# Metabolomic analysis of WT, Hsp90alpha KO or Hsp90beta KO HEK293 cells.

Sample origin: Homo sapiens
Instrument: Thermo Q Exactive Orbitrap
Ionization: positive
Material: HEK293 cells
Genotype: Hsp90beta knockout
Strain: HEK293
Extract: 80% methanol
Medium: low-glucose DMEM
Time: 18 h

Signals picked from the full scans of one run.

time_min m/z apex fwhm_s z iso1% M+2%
13.34 247.094 2.5e5 34 1 15 -
13.34 194.085 1.0e5 51 - - -
13.34 167.048 9.4e4 26 - - -
13.34 124.024 3.5e4 27 - - -
13.34 171.138 2.9e4 318 - - -
13.34 318.040 2.8e4 11 - - -
13.36 280.113 1.1e5 14 - - -
13.36 351.068 2.8e4 33 - - -
13.36 165.066 2.7e4 305 - - -
13.36 536.165 2.3e4 277 - - -
13.38 437.133 3.0e4 16 - - -
13.40 649.931 2.7e4 24 - - -
13.40 532.996 2.3e4 20 - - -
13.42 142.050 3.1e4 313 - - -
13.42 279.109 2.9e4 26 - - -
13.42 134.071 2.4e4 302 - - -
13.45 912.004 1.0e5 15 1 28 46
13.45 195.977 6.9e4 23 - - -
13.45 97.028 2.7e4 18 - - -
13.47 408.019 2.5e5 18 - - -
13.47 917.021 1.1e5 15 1 28 27
13.47 938.998 4.0e4 15 - - -
13.47 102.045 2.6e4 15 - - -
13.47 468.005 2.5e4 11 - - -
13.49 409.022 1.1e5 18 - - -
13.49 430.001 6.5e4 16 1 42 -
13.49 814.027 4.1e4 10 - - -
13.51 744.082 2.6e5 18 1 28 16
13.51 502.986 7.2e4 16 - - -
13.51 749.099 5.6e4 14 - - -
13.51 831.054 3.6e4 10 - - -
13.51 412.031 3.4e4 22 - - -
13.51 933.981 3.2e4 16 - - -
13.53 426.991 2.4e5 15 1 14 30
13.53 432.008 1.9e5 15 1 10 -
13.53 411.029 7.0e4 18 - - -
13.53 504.992 2.7e4 14 - - -
13.55 448.973 2.9e4 13 - - -
13.55 524.969 2.7e4 15 - - -
13.57 177.051 1.2e5 11 - - -
13.57 134.045 1.0e5 11 - - -
13.57 362.062 7.1e4 18 - - -
13.57 645.131 3.6e4 13 - - -
13.59 290.098 2.5e4 24 - - -
13.61 199.032 4.1e4 8 - - -
13.61 240.925 3.6e4 19 - - -
13.65 263.087 5.7e4 15 - - -
13.68 179.048 5.8e4 18 - - -
13.68 202.071 5.8e4 25 - - -
13.70 351.150 4.6e4 16 - - -
13.70 348.140 2.9e4 15 - - -
13.70 176.038 2.7e4 16 - - -
13.72 426.007 1.5e5 23 - - -
13.72 431.024 5.2e4 21 - - -
13.72 188.176 4.4e4 55 - - -
13.72 502.002 3.1e4 19 - - -
13.72 328.019 2.8e4 23 - - -
13.72 313.991 2.7e4 23 - - -
13.74 407.035 1.8e5 18 1 43 -
13.74 243.158 1.1e5 19 2 30 -
13.74 613.117 4.5e4 15 - - -
13.76 277.024 1.1e5 19 - - -
13.76 274.014 6.7e4 18 - - -
13.76 273.998 4.8e4 16 - - -
13.78 292.009 2.6e5 16 - - -
13.78 270.058 3.1e4 23 - - -
13.78 968.222 2.6e4 9 1 88 -
13.78 249.072 2.6e4 10 - - -
13.78 428.014 2.4e4 21 - - -
13.80 153.287 4.7e4 14 - - -
13.80 711.135 4.0e4 19 - - -
13.80 411.047 2.8e4 16 - - -
13.80 484.116 2.6e4 14 - - -
13.80 70.570 2.5e4 11 - - -
13.80 305.172 2.3e4 301 - - -
13.82 105.074 2.3e4 52 - - -
13.84 458.703 5.0e4 15 2 33 -
13.84 306.093 3.2e4 16 - - -
13.84 968.724 3.2e4 9 2 72 -
13.86 657.122 6.6e4 24 1 25 -
13.86 192.050 5.1e4 14 - - -
13.86 291.532 3.0e4 21 - - -
13.86 733.114 2.9e4 25 - - -
13.86 304.248 2.9e4 124 - - -
13.89 749.081 3.4e4 19 - - -
13.89 735.092 2.6e4 18 - - -
13.91 308.038 4.0e4 14 - - -
13.91 651.113 2.9e4 32 - - -
13.91 191.128 2.5e4 310 - - -
13.95 190.010 6.2e4 15 - - -
13.95 187.000 4.8e4 13 - - -
13.95 207.037 2.3e4 14 - - -
13.97 211.992 5.8e4 12 - - -
13.97 849.150 3.9e4 13 - - -
13.97 430.861 2.6e4 26 - - -
13.99 208.982 3.9e4 13 - - -
14.01 358.029 1.3e5 26 - - -
14.01 467.996 7.4e4 15 - - -
14.01 347.023 3.4e4 22 - - -
14.03 364.049 2.9e5 26 - - -
14.03 238.038 1.2e5 14 - - -
14.03 219.977 4.8e4 27 - - -
14.03 143.118 2.5e4 286 - - -
14.03 917.249 2.5e4 13 - - -
14.06 442.146 3.8e4 14 - - -
14.06 596.109 3.5e4 15 - - -
14.06 452.150 3.3e4 14 - - -
14.06 363.046 2.5e4 24 - - -
14.06 172.060 2.4e4 13 - - -
14.08 259.092 1.1e5 13 1 14 -
14.08 299.085 7.9e4 14 - - -
14.08 488.163 3.2e4 15 - - -
14.08 320.109 2.4e4 18 - - -
14.10 609.188 9.0e4 10 1 29 -
14.10 408.161 7.3e4 14 - - -
14.10 581.193 6.1e4 10 - - -
14.10 626.214 4.9e4 10 - - -
14.10 612.181 3.9e4 14 - - -
14.10 158.045 3.6e4 15 - - -
14.10 322.124 3.6e4 12 - - -
14.10 178.950 3.0e4 27 - - -
14.10 595.106 2.6e4 14 - - -
14.12 343.053 1.1e5 14 - - -
14.12 287.087 8.5e4 14 - - -
14.12 437.187 7.8e4 12 - - -
14.12 349.061 6.4e4 14 - - -
14.12 590.089 5.5e4 15 - - -
14.12 350.155 4.2e4 15 - - -
14.12 241.081 2.9e4 13 - - -
14.14 653.152 3.0e4 10 - - -
14.16 115.087 1.6e5 222 - - -
14.18 567.177 1.3e5 12 1 27 -
14.18 369.005 7.9e4 26 - - -
14.18 589.160 4.6e4 10 - - -
14.18 206.055 4.2e4 35 - - -
14.18 362.985 3.8e4 27 - - -
14.18 361.040 3.4e4 24 - - -
14.21 640.044 3.7e4 14 - - -
14.23 164.930 4.6e4 22 - - -
14.25 142.948 2.6e5 26 - - -
14.25 330.073 1.1e5 28 - - -
14.25 240.925 9.4e4 26 - - -
14.25 183.975 7.1e4 30 - - -
14.25 355.018 5.9e4 14 - - -
14.25 234.077 5.5e4 28 - - -
14.25 416.872 4.4e4 31 - - -
14.25 357.933 4.2e4 28 - - -
14.25 373.911 3.9e4 30 - - -
14.25 307.051 3.6e4 9 - - -
14.25 313.064 2.4e4 8 - - -
14.27 161.128 1.1e5 32 - - -
14.27 414.884 4.6e4 30 - - -
14.27 781.231 2.5e4 17 - - -
14.27 553.162 2.4e4 10 - - -
14.29 291.082 4.4e4 13 - - -
14.29 378.057 3.4e4 15 - - -
14.31 391.012 2.8e4 9 - - -
14.34 271.053 2.9e5 12 1 9 -
14.34 356.075 2.0e5 26 1 13 -
14.36 102.124 3.8e4 24 - - -
14.36 231.061 2.9e4 13 - - -
14.38 183.965 3.8e4 24 - - -
14.38 738.056 2.3e4 9 - - -
14.40 142.938 5.9e4 22 - - -
14.40 471.030 5.7e4 17 - - -
14.40 612.127 5.3e4 15 - - -
14.40 733.039 3.3e4 10 - - -
14.42 447.041 1.8e5 18 - - -
14.42 448.045 9.7e4 17 - - -
14.42 466.013 9.1e4 17 1 16 23
14.44 260.001 2.3e4 14 - - -
14.44 137.983 2.3e4 8 - - -
14.46 927.999 2.6e4 14 - - -
14.48 547.971 2.5e5 18 1 27 -
14.48 552.988 2.1e5 18 1 24 15
14.48 508.965 1.1e5 23 - - -
14.48 550.981 7.5e4 18 1 57 -
14.48 564.998 7.5e4 18 1 27 -
14.48 604.919 6.5e4 18 1 26 30
14.48 599.979 4.9e4 19 - - -
14.48 621.947 3.9e4 19 - - -
14.48 933.016 3.7e4 15 - - -
14.48 524.973 3.7e4 18 - - -
14.48 626.963 3.2e4 18 - - -
14.48 519.029 2.7e4 17 - - -
14.48 606.084 2.6e4 15 - - -
14.48 524.045 2.5e4 15 - - -
14.48 524.955 2.3e4 13 - - -
14.51 487.985 2.6e5 18 1 44 -
14.51 528.988 1.1e5 19 - - -
14.51 549.978 8.9e4 17 - - -
14.51 612.104 6.4e4 15 - - -
14.51 152.056 5.9e4 23 - - -
14.51 570.014 5.2e4 18 - - -
14.51 604.995 4.6e4 22 - - -
14.51 525.979 4.5e4 18 - - -
14.51 511.961 3.8e4 5 - - -
14.51 199.039 3.6e4 35 - - -
14.51 527.985 2.4e4 14 - - -
14.51 568.008 2.4e4 14 1 56 -
14.53 990.986 4.1e4 11 - - -
14.53 707.914 2.8e4 23 - - -
14.53 300.078 2.4e4 22 - - -
14.55 511.975 2.3e5 23 - - -
14.55 523.971 1.4e5 19 - - -
14.55 563.949 6.0e4 18 - - -
14.55 609.936 5.1e4 19 - - -
14.55 568.966 4.8e4 17 - - -
14.55 526.981 3.9e4 18 - - -
14.55 617.120 3.9e4 15 - - -
14.55 283.052 3.8e4 23 - - -
14.55 995.933 2.9e4 14 - - -
14.55 567.005 2.5e4 15 - - -
14.57 509.969 7.9e4 23 1 51 -
14.57 265.041 3.1e4 24 - - -
14.57 702.897 2.9e4 23 - - -
14.57 631.920 2.5e4 24 - - -
14.57 587.968 2.4e4 23 - - -
14.59 506.959 3.1e5 23 1 16 -
14.59 246.181 9.1e4 20 - - -
14.59 102.131 4.4e4 66 - - -
14.61 343.047 4.3e4 18 - - -
14.61 144.102 3.6e4 323 - - -
14.61 512.979 2.7e4 24 - - -
14.61 340.037 2.3e4 13 - - -
14.63 528.940 5.6e4 26 - - -
14.63 626.902 2.5e4 20 - - -
14.65 533.957 3.9e4 27 - - -
14.65 264.053 2.4e4 23 - - -
14.68 277.031 3.1e4 32 - - -
14.74 546.987 7.3e4 18 - - -
14.74 581.968 3.3e4 19 - - -
14.76 505.974 2.1e5 19 1 11 16
14.76 510.991 7.4e4 17 - - -
14.76 505.959 7.0e4 18 - - -
14.76 522.987 5.8e4 18 - - -
14.76 501.018 4.6e4 17 - - -
14.78 487.001 1.7e5 18 1 41 -
14.78 249.046 5.8e4 30 - - -
14.78 603.935 5.2e4 18 - - -
14.78 318.058 5.2e4 19 - - -
14.78 317.053 4.8e4 18 - - -
14.78 315.025 4.6e4 17 - - -
14.78 527.957 3.3e4 18 - - -
14.78 697.987 3.0e4 13 - - -
14.78 312.015 2.5e4 19 - - -
14.78 608.952 2.4e4 12 - - -
14.80 112.050 7.1e4 30 - - -
14.80 310.008 4.6e4 17 - - -
14.80 425.140 3.0e4 13 - - -
14.82 297.056 1.1e5 18 1 24 24
14.82 275.024 6.3e4 19 - - -
14.82 210.061 3.5e4 14 - - -
14.82 407.030 3.2e4 14 - - -
14.82 243.026 3.2e4 28 - - -
14.82 256.030 3.0e4 16 - - -
14.82 297.006 2.8e4 23 - - -
14.85 215.016 2.9e5 14 1 10 22
14.85 316.051 2.3e5 19 - - -
14.85 354.007 7.4e4 22 1 25 27
14.85 431.160 6.1e4 13 - - -
14.85 318.048 3.4e4 18 - - -
14.87 236.998 2.5e5 22 1 11 -
14.87 410.957 3.6e4 22 - - -
14.87 313.034 2.8e4 23 - - -
14.89 358.029 1.2e5 23 - - -
14.91 432.939 2.6e4 21 - - -
14.93 341.003 2.9e5 23 1 7 -
14.93 347.023 1.7e5 27 - - -
14.93 239.005 5.1e4 22 - - -
14.93 334.974 2.6e4 25 - - -
14.95 369.005 1.5e5 22 - - -
14.95 365.995 4.2e4 20 - - -
14.95 322.992 3.2e4 22 - - -
14.95 417.144 2.4e4 13 - - -
14.98 362.985 1.4e5 21 - - -
14.98 329.013 5.5e4 20 - - -
14.98 344.013 4.9e4 18 - - -
14.98 326.002 3.1e4 22 - - -
15.00 390.987 6.0e4 20 - - -
15.00 384.967 3.3e4 20 - - -
15.02 487.213 1.5e5 29 1 22 -
15.02 306.075 8.3e4 17 - - -
15.04 240.925 5.8e4 22 - - -
15.04 117.102 5.1e4 326 - - -
15.04 388.057 4.7e4 14 - - -
15.06 509.195 2.4e4 29 - - -
15.11 347.142 2.3e4 13 - - -
15.15 630.097 3.4e4 23 - - -
15.15 130.081 2.7e4 8 - - -
15.17 325.160 8.7e4 25 - - -
15.17 490.118 3.5e4 18 - - -
15.19 147.106 1.1e5 5 - - -
15.19 493.128 1.0e5 24 - - -
15.19 487.108 7.9e4 22 - - -
15.19 509.091 4.3e4 23 - - -
15.19 147.104 3.7e4 17 - - -
15.19 537.092 2.5e4 18 - - -
15.19 286.107 2.4e4 19 - - -
15.19 361.121 2.4e4 21 - - -
15.22 267.071 1.3e5 23 - - -
15.22 289.053 1.2e5 22 - - -
15.22 147.118 9.7e4 17 - - -
15.22 330.073 7.7e4 168 - - -
15.22 130.090 3.2e4 22 - - -
15.22 102.132 3.0e4 18 - - -
15.24 156.077 1.9e5 61 - - -
15.24 515.111 6.8e4 25 - - -
15.24 263.146 6.4e4 184 - - -
15.24 291.113 5.1e4 21 - - -
15.24 511.156 4.8e4 15 - - -
15.24 365.035 2.8e4 27 - - -
15.26 358.200 1.4e5 14 1 15 -
15.26 293.218 1.4e5 13 1 11 -
15.26 513.130 3.8e4 15 - - -
15.26 206.055 3.4e4 167 - - -
15.26 324.063 3.2e4 19 - - -
15.26 89.107 3.1e4 18 - - -
15.26 489.172 3.1e4 14 - - -
15.26 413.176 2.6e4 12 - - -
15.26 391.195 2.4e4 10 - - -
15.26 347.037 2.3e4 22 - - -
15.28 387.030 9.5e4 23 - - -
15.28 329.068 4.3e4 24 - - -
15.28 229.103 4.1e4 21 - - -
15.28 413.164 2.7e4 14 - - -
15.28 99.092 2.7e4 63 - - -
15.28 463.012 2.4e4 27 - - -
15.28 409.012 2.3e4 19 - - -
15.30 84.081 2.7e5 24 - - -
15.30 191.076 1.7e5 21 - - -
15.30 148.110 1.6e5 17 - - -
15.30 570.207 7.8e4 13 1 24 -
15.30 130.091 4.5e4 18 - - -
15.30 112.076 2.9e4 209 - - -
15.30 147.122 2.5e4 15 - - -
15.32 446.083 2.0e5 14 1 18 -
15.32 147.107 1.1e5 18 - - -
15.32 311.035 2.5e4 27 - - -
15.32 416.082 2.3e4 18 - - -
15.34 452.198 5.6e4 13 - - -
15.34 138.102 2.3e4 236 - - -
15.37 306.093 1.4e5 14 1 10 -
15.37 328.074 7.0e4 14 - - -
15.37 327.079 2.6e4 28 - - -
15.37 263.087 2.3e4 13 - - -
15.39 267.059 2.8e4 23 - - -
15.39 105.074 2.3e4 112 - - -
15.41 142.123 7.8e4 354 - - -
15.43 132.077 8.3e4 27 - - -
15.43 329.013 5.9e4 21 - - -
15.43 269.976 3.6e4 78 - - -
15.45 675.119 6.6e4 18 - - -
15.45 138.066 3.6e4 311 - - -
15.45 360.036 3.2e4 19 - - -
15.47 670.102 1.1e5 17 1 26 26
15.47 144.138 4.6e4 311 - - -
15.47 673.112 2.6e4 19 1 65 -
15.47 790.051 2.3e4 13 - - -
15.49 364.049 1.4e5 22 - - -
15.52 362.043 3.9e4 22 - - -
15.52 548.991 3.3e4 19 1 55 -
15.52 266.966 2.9e4 53 - - -
15.54 527.007 2.5e5 21 1 53 -
15.54 541.024 5.1e4 15 - - -
15.54 568.010 4.5e4 15 - - -
15.54 568.994 4.1e4 17 - - -
15.54 692.084 3.6e4 15 - - -
15.54 546.040 3.1e4 19 - - -
15.54 581.004 2.8e4 18 - - -
15.54 621.973 2.4e4 17 - - -
15.56 643.942 6.2e4 18 1 31 -
15.56 592.010 5.2e4 19 - - -
15.56 152.056 4.6e4 22 - - -
15.58 545.981 1.7e5 22 1 19 18
15.58 550.998 1.0e5 20 1 15 -
15.58 562.993 6.5e4 18 - - -
15.58 563.977 5.4e4 19 - - -
15.58 648.959 4.2e4 19 - - -
15.58 567.963 3.3e4 26 - - -
15.58 572.979 2.6e4 24 - - -
15.60 175.110 1.1e5 17 - - -
15.60 586.993 6.9e4 20 1 39 26
15.62 698.109 6.8e4 15 - - -
15.62 175.107 4.5e4 19 - - -
15.62 199.108 2.4e4 314 - - -
15.64 159.113 1.2e5 373 - - -
15.64 102.124 3.6e4 50 - - -
15.64 175.104 2.7e4 17 - - -
15.64 561.944 2.7e4 18 - - -
15.66 386.206 3.2e4 18 - - -
15.66 165.102 2.5e4 276 - - -
15.69 158.092 2.2e5 19 1 8 -
15.69 70.065 4.0e4 23 - - -
15.69 703.125 3.9e4 15 - - -
15.69 186.112 2.8e4 301 - - -
15.69 169.086 2.5e4 246 - - -
15.71 295.077 2.8e5 22 1 8 -
15.71 130.097 1.5e5 22 - - -
15.71 137.071 8.0e4 377 - - -
